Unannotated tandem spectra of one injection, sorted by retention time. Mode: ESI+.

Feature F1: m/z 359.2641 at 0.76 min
127.0894 253
129.1034 999
169.1355 218
184.1048 237
185.1656 203
186.0847 228
201.1250 298
215.1352 205
227.1124 248
245.1130 512

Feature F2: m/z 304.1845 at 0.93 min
107.0633 168
114.0912 161
145.0973 182
159.1128 999
160.1202 162
185.0816 413
186.0897 991
187.0930 378
223.0538 452
302.1367 170

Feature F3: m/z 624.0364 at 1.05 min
393.9738 52
477.9871 59
540.0065 124
558.0140 66
622.0292 999

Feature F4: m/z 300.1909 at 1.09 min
107.0642 243
108.0695 206
121.0849 165
129.0999 172
144.0517 262
185.0825 640
186.0902 999
221.0596 695
222.0688 185
223.0550 316

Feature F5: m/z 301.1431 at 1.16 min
108.0720 182
129.1041 219
145.0157 190
171.0928 204
185.0828 283
186.0909 999
204.0280 178
219.0442 244
221.0601 468
223.0567 297

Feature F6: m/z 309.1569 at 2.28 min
129.0264 601
130.0294 181
151.0404 227
173.0542 380
181.0504 756
225.0753 511
231.0647 557
260.0671 175
275.0913 999
276.0974 225

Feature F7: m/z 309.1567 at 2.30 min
129.0258 621
151.0372 295
173.0525 228
181.0500 620
225.0745 559
226.0780 144
231.0640 369
260.0641 249
275.0915 999
276.0940 194

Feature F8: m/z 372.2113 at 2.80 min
112.0879 231
120.0800 999
129.1024 347
136.0741 203
158.0941 207
211.1560 170
212.1356 300
217.0834 174
255.1431 315
369.2256 368

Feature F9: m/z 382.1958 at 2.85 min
110.0691 267
120.0813 602
128.1063 409
129.1021 330
136.0759 920
165.0540 256
173.1282 999
182.0823 260
201.1268 265
301.1162 267

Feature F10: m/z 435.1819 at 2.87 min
102.0569 221
120.0810 405
136.0756 362
187.1069 311
191.1104 235
192.1031 225
217.1178 410
253.1183 219
287.0848 223
435.1842 999

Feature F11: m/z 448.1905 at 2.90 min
148.0609 999
202.1105 302
215.1358 471
220.1165 636
221.1252 338
234.1206 298
319.0832 300
418.6516 934
419.1591 369
448.1907 307

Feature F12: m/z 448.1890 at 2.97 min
148.0619 959
160.0614 254
161.0695 156
201.1218 153
202.1085 364
220.1189 809
225.0758 184
248.1154 162
418.6519 999
419.1538 443

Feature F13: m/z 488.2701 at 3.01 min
101.0583 194
129.0643 176
132.1017 181
136.0744 188
143.1179 999
171.1135 490
187.0719 338
189.1216 314
215.1378 212
300.1575 246

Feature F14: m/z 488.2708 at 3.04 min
132.1032 252
143.1179 999
169.0587 220
171.1111 451
187.1074 216
189.1225 348
201.1216 472
215.1377 222
254.1459 217
300.1581 206

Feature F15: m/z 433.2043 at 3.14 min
120.0808 110
129.1022 89
136.0749 142
173.1270 130
187.1087 98
187.1413 88
201.1230 90
203.1003 78
246.1810 67
433.2045 999

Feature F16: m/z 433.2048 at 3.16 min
118.0862 68
120.0825 81
129.1015 64
136.0758 76
157.1330 97
159.0754 72
183.1119 72
201.1227 117
215.1407 105
433.2042 999

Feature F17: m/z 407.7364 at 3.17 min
120.0810 311
129.1042 939
136.0752 448
141.0652 241
146.0598 259
173.1276 999
181.0969 257
187.0722 339
187.1047 284
320.1199 234

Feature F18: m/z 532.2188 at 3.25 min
173.1284 78
201.1231 72
231.0644 59
265.0855 77
275.0914 123
325.1070 92
473.1442 999
474.1479 270
475.1515 113
532.2185 87

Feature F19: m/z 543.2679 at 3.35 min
110.0728 326
195.0873 233
279.1346 999
280.1357 107
296.1312 85
324.1294 120
336.2024 250
439.1558 243
440.1661 86
510.1931 104

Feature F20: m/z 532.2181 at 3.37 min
231.0660 58
265.0849 76
275.0905 152
293.0803 51
297.1122 68
325.1050 51
342.1092 50
473.1438 999
474.1473 251
532.2163 94

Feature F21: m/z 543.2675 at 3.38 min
110.0717 318
182.0815 77
195.0878 217
279.1339 999
280.1365 196
336.2030 234
393.2247 86
439.1571 224
482.1991 78
510.1953 108

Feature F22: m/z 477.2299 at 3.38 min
99.0568 31
110.0750 22
120.0805 38
129.1021 21
136.0746 36
159.0926 30
193.0923 20
194.0840 21
237.1309 25
477.2300 999

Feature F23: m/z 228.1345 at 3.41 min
130.0678 50
153.0556 40
154.0658 436
155.0667 81
181.0762 999
182.0802 223
199.0865 735
200.0896 123

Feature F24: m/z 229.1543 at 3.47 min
127.0559 112
151.1109 95
154.0652 637
155.0686 127
179.0583 86
181.0763 999
182.0805 361
194.0878 89
199.0863 661
200.0876 306

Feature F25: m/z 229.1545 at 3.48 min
147.1010 68
154.0650 724
155.0666 305
157.1016 123
181.0761 999
182.0782 146
182.1095 70
199.0894 380
200.0876 189
227.0807 89

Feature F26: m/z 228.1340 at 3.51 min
127.0558 96
149.0975 78
151.1094 80
154.0639 436
176.0026 100
181.0760 999
182.0748 88
183.0800 129
199.0873 448
200.0880 122

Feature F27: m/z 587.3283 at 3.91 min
99.0444 610
111.0447 315
125.0588 484
133.0858 999
155.0713 670
177.1121 673
195.1207 416
199.0950 307
215.1381 397
243.1214 296

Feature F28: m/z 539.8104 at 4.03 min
129.1044 550
136.0753 450
187.1440 999
196.0967 273
203.1053 314
213.1559 326
214.1165 251
215.1390 413
229.1538 285
249.1623 270

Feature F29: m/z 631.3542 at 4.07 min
99.0459 338
110.0708 237
111.0455 313
133.0870 999
137.0585 217
155.0694 359
173.0870 208
177.1103 463
199.0989 232
629.3126 936

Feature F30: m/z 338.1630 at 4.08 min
120.0815 999
124.0735 326
129.1015 316
136.0758 484
143.1167 565
214.1076 316
259.1084 341
261.1367 348
293.1301 369
338.1637 565

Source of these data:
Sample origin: Homo sapiens
Mass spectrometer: maXis
Study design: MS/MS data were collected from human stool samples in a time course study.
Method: maXis instrument, MS/MS
Material: stool
Title: Human Stool Study from Human Stool
Tags: Human, Time Course, Stool
